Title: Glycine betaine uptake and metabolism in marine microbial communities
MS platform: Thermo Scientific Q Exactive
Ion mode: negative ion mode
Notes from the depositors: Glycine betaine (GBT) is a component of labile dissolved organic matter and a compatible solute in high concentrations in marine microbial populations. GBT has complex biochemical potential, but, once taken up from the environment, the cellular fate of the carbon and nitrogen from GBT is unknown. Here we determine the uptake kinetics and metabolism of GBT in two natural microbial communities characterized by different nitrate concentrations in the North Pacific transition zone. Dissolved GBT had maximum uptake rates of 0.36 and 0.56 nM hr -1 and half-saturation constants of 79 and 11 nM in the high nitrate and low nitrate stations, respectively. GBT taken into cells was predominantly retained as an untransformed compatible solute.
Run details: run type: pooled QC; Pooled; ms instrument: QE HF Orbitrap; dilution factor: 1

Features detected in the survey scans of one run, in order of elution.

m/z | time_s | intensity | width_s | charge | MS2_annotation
212.0745 | 2 | 1.3e8 | 3 | 1 |
210.0590 | 2 | 2.1e7 | 3 | 1 |
226.0540 | 3 | 3.3e6 | 3 | 1 |
116.9274 | 5 | 4.8e7 | 4 | - |
80.9640 | 5 | 1.3e7 | 2 | - |
83.0239 | 5 | 5.7e6 | 1 | - |
61.9871 | 5 | 1.7e8 | 4 | - |
85.9984 | 5 | 4.6e7 | 3 | 1 |
74.9926 | 5 | 2.6e7 | 2 | - |
132.9833 | 5 | 2.4e7 | 2 | - |
90.9701 | 5 | 1.0e7 | 2 | - |
76.9901 | 5 | 3.8e6 | 2 | - |
75.9934 | 5 | 3.5e6 | 2 | - |
88.0392 | 7 | 4.9e7 | 2 | - |
60.0079 | 7 | 1.2e7 | 4 | 1 |
209.9487 | 7 | 2.6e7 | 3 | 1 |
135.9441 | 7 | 9.5e6 | 4 | 1 |
106.0399 | 9 | 2.9e7 | 4 | - |
156.0116 | 13 | 1.0e7 | 477 | - | Benzenesulfonamide, C6H7NO2S [M-H]-
107.0352 | 14 | 3.6e6 | 2 | - |
61.9871 | 15 | 7.2e6 | 6 | - |
106.0399 | 18 | 2.1e7 | 2 | - |
107.0352 | 18 | 4.9e6 | 2 | - |
60.9879 | 19 | 5.6e6 | 15 | - |
60.9957 | 20 | 5.5e6 | 17 | - |
106.0399 | 21 | 1.2e7 | 3 | - |
60.9957 | 24 | 5.6e6 | 7 | - |
106.0399 | 24 | 1.7e7 | 1 | 1 |
61.9871 | 24 | 3.9e6 | 1 | - |
61.9870 | 26 | 3.4e6 | 3 | - |
61.9871 | 28 | 3.4e6 | 4 | - |
106.0399 | 30 | 2.7e7 | 1 | 1 |
83.0239 | 30 | 6.0e6 | 1 | - |
107.0352 | 30 | 5.2e6 | 1 | 1 |
109.0396 | 30 | 3.9e6 | 1 | 1 |
82.0399 | 30 | 3.2e6 | 1 | - |
61.0167 | 30 | 3.1e6 | 1 | - |
60.9671 | 31 | 3.9e6 | 2 | - |
61.0167 | 32 | 3.2e6 | 2 | - |
61.9871 | 33 | 3.2e6 | 1 | - |
106.0399 | 33 | 1.5e7 | 1 | 1 |
83.0239 | 33 | 3.6e6 | 1 | - |
61.9870 | 34 | 3.0e6 | 1 | - |
106.0399 | 36 | 9.5e6 | 1 | 1 |
60.9958 | 37 | 5.8e6 | 6 | - |
106.0399 | 38 | 2.1e7 | 1 | 1 |
83.0239 | 38 | 3.9e6 | 1 | - |
107.0352 | 38 | 3.2e6 | 2 | - |
106.0399 | 41 | 9.2e6 | 1 | - |
60.9957 | 41 | 5.9e6 | 3 | - |
83.0239 | 43 | 3.1e6 | 2 | - |
106.0399 | 43 | 1.1e7 | 3 | 1 |
60.9879 | 44 | 6.1e6 | 17 | - |
106.0399 | 47 | 5.4e6 | 1 | - |
60.9957 | 49 | 5.5e6 | 5 | 1 |
106.0399 | 52 | 4.3e6 | 3 | 1 |
60.9957 | 53 | 5.5e6 | 4 | - |
248.9733 | 56 | 4.7e7 | 105 | - |
61.9952 | 56 | 9.8e6 | 64 | - |
60.9879 | 59 | 6.8e6 | 18 | - |
60.9957 | 61 | 5.8e6 | 14 | - |
106.0399 | 66 | 1.1e7 | 2 | 1 |
61.9954 | 69 | 8.1e6 | 1 | - |
106.0399 | 72 | 6.8e6 | 1 | - |
106.0399 | 76 | 8.1e6 | 2 | - |
60.9957 | 77 | 6.3e6 | 10 | - |
106.0399 | 78 | 9.6e6 | 1 | 1 |
60.9879 | 79 | 6.0e6 | 7 | - |
106.0399 | 81 | 1.5e7 | 1 | 1 |
83.0239 | 81 | 3.2e6 | 1 | - |
106.0399 | 85 | 3.7e6 | 1 | - |
106.0399 | 89 | 6.4e6 | 1 | - |
60.9958 | 90 | 5.9e6 | 14 | - |
106.0399 | 90 | 9.2e6 | 1 | 1 |
83.0239 | 90 | 3.2e6 | 1 | - |
106.0399 | 95 | 6.6e6 | 1 | - |
106.0399 | 98 | 3.3e6 | 1 | - |
60.0079 | 98 | 3.3e6 | 21 | - |
106.0399 | 101 | 1.4e7 | 1 | 1 |
61.0168 | 103 | 3.1e6 | 2 | - |
106.0399 | 104 | 6.9e6 | 1 | - |
60.9958 | 107 | 5.7e6 | 13 | - |
106.0399 | 108 | 7.7e6 | 1 | - |
60.9879 | 110 | 6.4e6 | 21 | - |
106.0399 | 112 | 4.7e6 | 1 | - |
106.0399 | 114 | 1.1e7 | 1 | 1 |
60.9879 | 115 | 6.0e6 | 6 | - |
171.1383 | 115 | 3.2e6 | 9 | 1 |
61.0167 | 117 | 3.1e6 | 2 | - |
157.1226 | 118 | 2.0e7 | 5 | 1 |
60.9958 | 118 | 5.8e6 | 2 | - |
60.0079 | 119 | 3.2e6 | 10 | 1 |
106.0399 | 119 | 4.2e6 | 1 | - |
212.0747 | 121 | 7.9e7 | 9 | 1 |
60.9918 | 122 | 6.5e8 | 119 | - |
143.1068 | 123 | 1.4e7 | 6 | 1 |
106.0399 | 124 | 7.2e6 | 2 | - |
207.0118 | 124 | 5.0e6 | 5 | 1 |
116.9274 | 124 | 4.0e6 | 20 | - |
61.0168 | 125 | 4.4e6 | 3 | - |
